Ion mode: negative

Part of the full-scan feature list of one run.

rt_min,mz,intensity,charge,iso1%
19.32,450.764,7.1e0,-,-
19.32,246.815,5.2e0,-,-
19.33,307.785,2.1e1,-,-
19.33,298.784,1.7e1,-,-
19.33,358.711,8.1e0,-,-
19.35,178.842,1.1e1,-,-
19.35,220.824,8.1e0,-,-
19.37,307.780,1.9e1,-,-
19.37,344.861,6.7e0,-,-
19.37,685.603,4.1e0,-,-
19.39,202.898,4.1e0,-,-
19.40,148.902,1.2e1,-,-
19.40,190.889,9.1e0,-,-
19.40,257.824,6.2e0,-,-
19.44,144.897,2.4e1,-,-
